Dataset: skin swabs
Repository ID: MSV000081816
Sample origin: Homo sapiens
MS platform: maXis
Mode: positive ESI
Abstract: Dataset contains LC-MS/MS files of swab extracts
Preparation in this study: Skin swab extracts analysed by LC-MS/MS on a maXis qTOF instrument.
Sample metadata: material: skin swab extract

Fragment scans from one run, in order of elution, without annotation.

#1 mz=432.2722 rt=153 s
strong (>30%): 415.2509 432.2773
medium (5-30%): 416.2553 133.0827 228.1172 177.1111
weak (<5%): 177.0874 90.0605 327.1977 371.2216 103.0350 260.8575 192.9191 244.1237 386.2114 221.1318 265.1603

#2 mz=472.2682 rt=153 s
strong (>30%): 456.2673 455.2480 174.1108 218.1405 382.2447
medium (5-30%): 429.2163 350.2098 261.1407 349.1728 177.1099 457.2662 309.1271 306.1851 211.1497 262.1721 428.1255 283.1722 101.0569 200.1292 195.0808 190.1055 286.1666 332.2162 359.1571 155.0706 375.2449 175.1178 218.0944 375.0747 456.1499 248.1434 339.1821 358.0905 414.2583 240.0092 416.2437

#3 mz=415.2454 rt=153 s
strong (>30%): 133.0823 89.0570 371.2324
medium (5-30%): 177.1134 358.2136 195.1152 177.1308 89.0822 261.1356 399.1883 130.0817 134.0865 309.1859 396.2230 265.1655 178.1139 221.1264 310.1994 335.1786 400.1830 191.0912 256.1271 380.0902 352.0075 373.2484 353.1780 355.0150 251.1523 103.0391 235.1135 327.2017 413.1536 374.9235 399.2502 370.2337 216.1175

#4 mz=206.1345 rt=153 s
strong (>30%): 206.1357
medium (5-30%): 170.1159 189.1329 102.0536 121.0229

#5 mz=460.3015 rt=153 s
strong (>30%): 415.2489 89.0563 177.1107
medium (5-30%): 442.2628 133.0822 424.2430 372.2310 416.2529 131.0902 140.0685 327.2054 195.1144 310.0445 293.1140 417.2570 87.0409 221.1336 307.1913 443.3021 441.2293 412.2571 248.1548 391.1820 295.2068 337.2024 382.2573 413.2655 384.2054 443.2642 284.1800 210.9349 371.2151 458.2900
weak (<5%): 314.1910 443.2230 457.8745

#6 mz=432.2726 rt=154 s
strong (>30%): 415.2529
medium (5-30%): 416.2546 133.0842 177.1090
weak (<5%): 89.0579 417.2567 371.2270 221.1375 228.1209

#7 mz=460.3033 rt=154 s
strong (>30%): 460.3092 415.2510
medium (5-30%): 442.2606 416.2596 133.0835 177.1107
weak (<5%): 443.2643 397.2474 256.1107 416.3080 414.2282 292.1872 263.1680 399.9240 204.1182 371.2323 285.0208 159.0007 443.2257 265.1604 353.1876 265.1936 327.1946 458.2702 443.1925 307.1847 89.0595 283.1647 415.1844 286.1693 435.2409 444.2672 372.7584 441.2600 416.1289 414.2699

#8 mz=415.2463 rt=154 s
strong (>30%): 415.2507 89.0584 133.0857 177.1071
medium (5-30%): 371.2208 265.1594 221.1417 397.2426 135.0887 298.1732 133.0644 131.0716 175.0901 327.2079 110.0715 228.1150
weak (<5%): 294.2003 308.2043 178.1088 222.1331 266.1675 167.0641 327.1833 99.0462 300.8901 123.0809 391.9731 295.1707 328.2071 398.1453 183.1024 399.2433 133.1761 353.1941 195.1180 413.1370

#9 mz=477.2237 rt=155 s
strong (>30%): 477.2299
medium (5-30%): 217.1075 106.0513 261.1341 205.0878 176.1016 474.2792 430.2332 173.0768 351.2216 390.1559 133.0820 227.1391 474.1808 475.2135 188.1140 228.1125 450.2278 475.1868 164.0997 475.2913 271.1138 429.2278
weak (<5%): 301.1622 192.0298 397.2658 235.7730 305.9280 396.2476 221.1441 385.1715 458.2780 395.2989 279.1071 411.1597 460.2471

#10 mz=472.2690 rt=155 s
strong (>30%): 456.2806 455.2459 218.1371 174.1087 350.2144
medium (5-30%): 457.2858 306.1870 262.1674 155.0721 394.2442 429.2298 426.2526 438.2664 177.1320 228.1233 430.2538 457.7462 472.2686 469.1632 456.3679 428.3189 432.9787 396.1645 219.1170 236.9753 129.1003 442.2665 279.1122 327.1518 356.9577 189.1196 221.2359 458.2839 305.1537 435.2300 182.0815

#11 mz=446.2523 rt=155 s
strong (>30%): 429.2337 446.2587 430.2360
medium (5-30%): 103.0390 310.1825 163.0922 269.1360 133.0811 221.1381 175.0973 177.1082 383.2129 144.0608 411.2359 191.0891 399.2157 198.9489 331.1227 279.1423 220.1460 273.0712 428.2527
weak (<5%): 187.1391 430.3616 103.0977 395.9791 350.6841 412.9459 444.4465 305.2939 413.0697 206.1192 368.2204

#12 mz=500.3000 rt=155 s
strong (>30%): 486.2906 456.2778 218.1349
medium (5-30%): 248.1484 204.1237 394.2425 262.1635 500.2994 306.1836 292.1732 233.0643 336.1983 457.2917 350.2165 174.1066 486.2318 453.1935 160.0941 458.3056 323.1506 119.0835 220.1453 186.1123 468.2776 497.1759 455.2480 175.1251 454.1957 283.1054 219.1396 460.2380 217.0261 419.9388 133.0716 344.9692 459.2948
